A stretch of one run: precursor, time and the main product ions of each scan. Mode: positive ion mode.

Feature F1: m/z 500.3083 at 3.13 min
large: 201.1122
medium: 202.1193 245.1379 289.1695
small: 83.0864 89.0611 133.0873 183.1037 333.1958 465.2785

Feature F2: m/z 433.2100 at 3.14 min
large: 155.0703
medium: 111.0446 173.0808 217.1072 433.2068
small: 83.0506 127.0766 129.0561 156.0738 389.1798

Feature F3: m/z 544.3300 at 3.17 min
large: 201.1121
medium: 89.0612 202.1187 245.1384 289.1703
small: 133.0869 183.1042 333.1961 509.2998 544.3286

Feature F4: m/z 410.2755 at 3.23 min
large: 215.1278
medium: 123.1184 216.1346 259.1579 347.2060
small: 81.0714 202.1096 348.2138 365.2231 410.2809

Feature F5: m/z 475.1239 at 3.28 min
large: 91.0548 335.0916
medium: 133.0664 293.0860
small: 92.0591 191.0364 233.0476 311.0959 336.1036 353.1049

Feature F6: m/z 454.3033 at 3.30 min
large: 215.1277
medium: 127.0408 216.1313 259.1573 303.1853 391.2321
small: 85.0296 97.1023 105.0197 454.3082

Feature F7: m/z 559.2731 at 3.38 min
large: 559.2715
medium: 215.1304
small: 75.9484 77.0893 85.0295 321.1647 345.3651 353.0718 380.2042 395.0817

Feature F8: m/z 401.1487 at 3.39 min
large: 98.9769 144.9828 158.9965 162.9915 177.0072 205.0020 265.0234
medium: 116.9863 223.0123 355.1490

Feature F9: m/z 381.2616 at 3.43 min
large: 381.2611
small: 81.0708 123.1182 145.0509 175.1165 197.1173 202.1113 212.2503 225.1487 351.2540

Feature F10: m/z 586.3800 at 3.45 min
large: 215.1312
medium: 89.0611 216.1334 259.1580 303.1854
small: 133.0868 347.2086 391.2382 523.3199 586.3873

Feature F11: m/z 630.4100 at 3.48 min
large: 215.1280
medium: 89.0614 133.0878 216.1346 259.1585 303.1851
small: 151.1820 347.2112 567.3462 630.4163

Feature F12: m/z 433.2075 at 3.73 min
large: 155.0703
medium: 111.0456 156.0738 173.0809 217.1071 433.2066
small: 83.0506 123.1187 129.0565 389.1815

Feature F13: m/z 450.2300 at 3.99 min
large: 155.0703 433.2070
medium: 202.1090 434.2151
small: 111.0453 123.1178 129.0550 173.0824 217.1103 389.1872

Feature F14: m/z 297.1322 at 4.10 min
large: 133.0649 297.1309
medium: 232.9279
small: 95.0865 111.0458 123.0819 134.0699 225.1126 250.9426 251.1276

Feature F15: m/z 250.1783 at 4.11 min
large: 250.1820
medium: 177.0242
small: 86.0614 87.0453 95.0871 107.0867 111.0452 173.0824 193.1248 217.1091

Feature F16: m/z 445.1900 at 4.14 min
large: 119.0872 133.0650 147.0443
medium: 111.0453 129.0563
small: 81.0346 107.0871 123.1176 149.0613 202.1091

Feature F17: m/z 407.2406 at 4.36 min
large: 407.2403
medium: 81.0709
small: 90.9778 95.0866 107.9515 123.1183 143.0957 202.1101 310.3246 372.2721

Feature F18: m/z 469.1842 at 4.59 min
large: 133.0648 319.1144 469.1814
medium: 171.1391
small: 98.9254 134.0695 172.0985 177.2117 200.1652 431.6505

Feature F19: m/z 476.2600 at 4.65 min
large: 133.0649
medium: 134.0700 297.1330
small: 81.0346 107.0865 111.0453 129.0564 151.0754 279.1273 298.1375

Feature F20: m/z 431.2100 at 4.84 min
large: 133.0649
medium: 119.0857 134.0682 155.0702
small: 107.0860 111.0457 129.0549 135.0805 151.0753 279.1276

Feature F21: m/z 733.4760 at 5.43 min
large: 134.9836 184.0733 621.4857 622.4887
medium: 81.0713 95.0870 109.1015 599.5065 733.4747
small: 89.0612

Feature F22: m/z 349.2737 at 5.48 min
large: 179.1431 349.2729
medium: 123.0807 293.2112
small: 81.0705 95.0860 107.0860 121.1028 180.1466 331.2632

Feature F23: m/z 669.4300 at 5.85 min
large: 335.1824 669.4362
medium: 283.2628 391.2090
small: 81.0713 89.0611 95.0871 107.0867 336.1856 545.4141

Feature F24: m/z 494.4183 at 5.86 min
large: 283.2629
medium: 284.2664 431.3506
small: 81.0712 85.0775 87.0931 89.0612 95.0859 109.1027 413.3424

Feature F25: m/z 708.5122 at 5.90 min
large: 439.2032 495.2657 551.3283 607.3909
medium: 383.1405 496.2690 552.3319 608.3940 663.4533 664.4565

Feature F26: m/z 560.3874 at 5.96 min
large: 347.1404 403.2033 459.2657 515.3280
medium: 291.0779 348.1436 404.2065 460.2696 516.3311
small: 197.0394

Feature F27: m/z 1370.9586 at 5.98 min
large: 439.2032 495.2658 551.3284 607.3911 663.4534
medium: 383.1404 496.2690 552.3318 608.3943 664.4567

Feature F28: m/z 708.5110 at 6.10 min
large: 439.2031 495.2657 551.3282 607.3911 663.4532
medium: 383.1403 496.2690 552.3318 608.3941 664.4569

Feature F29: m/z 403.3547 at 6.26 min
large: 403.3546
small: 87.0452 91.9238 95.0867 101.0609 109.1024 121.1028 145.0054 188.0941 202.1104

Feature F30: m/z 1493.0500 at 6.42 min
large: 184.0734
medium: 86.0970 146.9818
small: 124.9999 185.0796 597.4818 780.5490 781.5706 782.5701 783.5693

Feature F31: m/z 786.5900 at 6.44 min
large: 184.0734
medium: 86.0970 185.0770
small: 87.0447 89.0612 102.0680 117.0913 124.0808 125.0001 186.0779

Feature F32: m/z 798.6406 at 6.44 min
large: 262.2529
medium: 184.0733 263.2566 600.5712
small: 81.0713 95.0860 250.2528 280.2631 601.5731 618.5822

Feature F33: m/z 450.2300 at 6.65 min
large: 155.0702 433.2065
medium: 111.0455 173.0832 217.1104 434.2088
small: 83.0867 156.0750 389.1837 431.3930

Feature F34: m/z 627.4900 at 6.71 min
large: 349.1982 627.4926
medium: 350.2016 351.2201
small: 81.0714 95.0870 107.0870 109.1028 349.1593 351.1809

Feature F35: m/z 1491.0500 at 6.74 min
large: 184.0733
medium: 86.0970 146.9817 621.4835 780.5513 804.5503
small: 597.4833 721.4757 781.5593 782.5678

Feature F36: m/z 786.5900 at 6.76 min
large: 184.0733
medium: 86.0970 185.0768
small: 87.0447 102.0690 117.0913 124.0807 125.0000 133.0861 186.0776

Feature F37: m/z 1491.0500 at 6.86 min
large: 184.0734
medium: 86.0970 146.9819 597.4885 780.5510 804.5491
small: 621.4866 745.4789 781.5565 782.5690

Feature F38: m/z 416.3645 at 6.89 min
large: 151.0754 416.3648
medium: 150.0676 152.0800 191.1066
small: 122.0727 123.0811 164.0830 177.0910 192.1100

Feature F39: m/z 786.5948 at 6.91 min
large: 184.0734
medium: 86.0970 185.0768
small: 80.0550 102.0680 117.0914 124.0810 125.0000 184.0508 186.0779

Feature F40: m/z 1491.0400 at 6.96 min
large: 146.9818 184.0734
medium: 86.0970 597.4839 621.4888 780.5522 804.5524
small: 721.4733 781.5558 805.5544

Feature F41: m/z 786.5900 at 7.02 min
large: 184.0735
medium: 86.0970 185.0769
small: 95.0860 125.0016 184.0509 186.0779 313.2734 337.2737 575.5046

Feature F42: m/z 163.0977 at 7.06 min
large: 81.0454 82.0532 122.0716 123.0797 136.0871 163.1001
medium: 83.0610 95.0609 116.0710 124.0873

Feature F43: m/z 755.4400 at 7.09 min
large: 184.0734
medium: 262.2527 325.2119 475.2194
small: 86.0971 117.0916 124.0824 125.0014 156.9639 453.2386

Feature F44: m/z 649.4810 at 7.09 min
large: 649.4805
medium: 468.3563
small: 81.0712 87.0453 115.0881 124.0821 165.0935 184.0747 204.1122 469.3699

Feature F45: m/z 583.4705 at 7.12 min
large: 193.1199
medium: 194.1234 237.1097 583.4687
small: 238.1132

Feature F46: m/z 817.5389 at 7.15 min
large: 817.5424
medium: 533.2728 539.3195
small: 87.0453 95.0866 102.0685 117.0922 151.0769 184.0762 534.2856

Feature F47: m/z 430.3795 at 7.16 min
large: 165.0910 430.3799
medium: 164.0832 166.0943 205.1223
small: 136.0884 149.0960 163.1118 177.0910 191.1065

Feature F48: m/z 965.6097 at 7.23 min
large: 965.6152
medium: 681.3448
small: 91.0402 95.0866 347.0988 405.1413 519.3033 525.3450 682.3661 687.4011

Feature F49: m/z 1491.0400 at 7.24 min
large: 146.9818 184.0734
medium: 86.0970 597.4850 621.4833 721.4755 780.5501 781.5549 782.5620 804.5500

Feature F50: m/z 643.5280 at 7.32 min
large: 365.2297
medium: 366.2331 643.5264
small: 275.2001 367.2347

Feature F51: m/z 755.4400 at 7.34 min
large: 184.0733
small: 86.0970 102.0679 117.0913 125.0000 156.9638 196.9953 325.2115 453.2389 475.2188

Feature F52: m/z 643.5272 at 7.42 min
large: 365.2297
medium: 366.2332 643.5269
small: 367.2350

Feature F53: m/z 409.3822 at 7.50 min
large: 81.0705 95.0860 109.1015 121.1015 137.1344 149.1326 409.3819
medium: 123.1171 177.1663 191.1795

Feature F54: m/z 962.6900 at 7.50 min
large: 337.2735 341.3051 603.5344
medium: 81.0705 83.0871 95.0870 263.2414 338.2767 342.3080 604.5427

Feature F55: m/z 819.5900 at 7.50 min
large: 753.4437 819.5896
medium: 80.0557 87.0454 102.0687 117.0925 124.0825 146.0953 363.1985 801.5853

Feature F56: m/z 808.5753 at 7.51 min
large: 86.0970 146.9818 184.0733 808.5740
medium: 91.9262 625.5127 626.5325 749.5098 750.5270 763.4396

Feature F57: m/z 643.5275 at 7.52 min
large: 365.2298
medium: 366.2330 643.5265
small: 87.0451 102.0688 117.0922 124.0820 367.2394

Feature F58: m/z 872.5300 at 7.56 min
large: 146.9818 804.5518
medium: 86.0978 621.4848 622.4899 745.4739 746.4941 805.5536
small: 95.0870 599.5131

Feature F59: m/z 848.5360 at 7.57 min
large: 146.9818 597.4848 780.5507
medium: 86.0970 575.5043 598.4885 721.4745 722.4808 781.5533
small: 782.5767

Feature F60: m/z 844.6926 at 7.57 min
large: 262.2529 280.2631 664.6230 665.6276
medium: 81.0706 95.0870 281.2688 298.2744 646.6168 682.6330

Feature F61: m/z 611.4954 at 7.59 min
large: 333.2034
medium: 334.2068 335.2188 611.5003
small: 91.0589 95.0866 167.0578 285.0136 333.1656 356.0756

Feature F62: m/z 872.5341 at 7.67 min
large: 86.0971 146.9819 804.5498 805.5533
medium: 81.0712 621.4905 622.4875 745.4793 746.4813 806.5776

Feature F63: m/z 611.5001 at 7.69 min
large: 333.2035
medium: 334.2067 611.5002
small: 91.0581 333.1472 333.1658 335.2159 355.0775 356.0771 357.0735

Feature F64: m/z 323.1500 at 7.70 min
large: 323.1463
medium: 251.1252
small: 95.0870 124.9854 307.2670

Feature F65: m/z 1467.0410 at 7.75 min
large: 86.0970 146.9818 184.0734 597.4850 721.4774 780.5508
medium: 575.5016 598.4867 722.4785 781.5539

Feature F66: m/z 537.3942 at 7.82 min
large: 537.3945
small: 81.0713 86.0976 95.0864 292.8397 310.8506 320.8351 335.1724 443.1681 475.1148

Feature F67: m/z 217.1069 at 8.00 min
large: 87.0455 155.0701 158.0834 173.0810 194.9439 217.1060
medium: 86.0614 111.0445 155.9764 172.9539

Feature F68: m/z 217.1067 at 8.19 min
large: 155.0702 158.0815 173.0834 194.9434 217.1097
medium: 83.0505 87.0456 101.0613 111.0458 129.0562

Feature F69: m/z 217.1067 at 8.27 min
large: 155.0702 194.9436 217.1060
medium: 83.0507 87.0455 111.0456 129.0564 157.0279 158.0813 173.0812

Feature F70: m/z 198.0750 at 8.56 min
large: 128.9510 130.0864 135.9455 140.0706 146.9613 158.9636
medium: 100.0763 125.0029 153.9562 194.9467

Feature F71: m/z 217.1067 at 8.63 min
large: 155.0703 194.9435 217.1060
medium: 87.0456 111.0445 129.0563 157.0263 158.0811 173.0808 195.9462

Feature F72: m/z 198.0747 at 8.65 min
large: 128.9509 130.0864 146.9614
medium: 100.0773 125.0028 135.9458 140.0707 153.9581 158.9635 194.9433

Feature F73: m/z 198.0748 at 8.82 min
large: 128.9509 130.0864 140.0706 146.9613
medium: 100.0762 125.0042 135.9454 153.9562 158.9636 194.9437

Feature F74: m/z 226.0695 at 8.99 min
large: 158.0813
medium: 90.9772 165.0424 170.0813 208.0637
small: 159.0868 163.9426 180.0682 181.9532 203.9419

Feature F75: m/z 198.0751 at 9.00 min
large: 128.9509 130.0864 140.0708 146.9615
medium: 100.0772 125.0026 135.9454 158.9615 174.9853 194.9435

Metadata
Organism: Zea mays
MS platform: Q-Exactive
Study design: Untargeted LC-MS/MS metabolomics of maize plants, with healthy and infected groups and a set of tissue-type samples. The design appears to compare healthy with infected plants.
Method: Q-Exactive LC-MS/MS
Health: healthy
Data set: 3D-Maize I
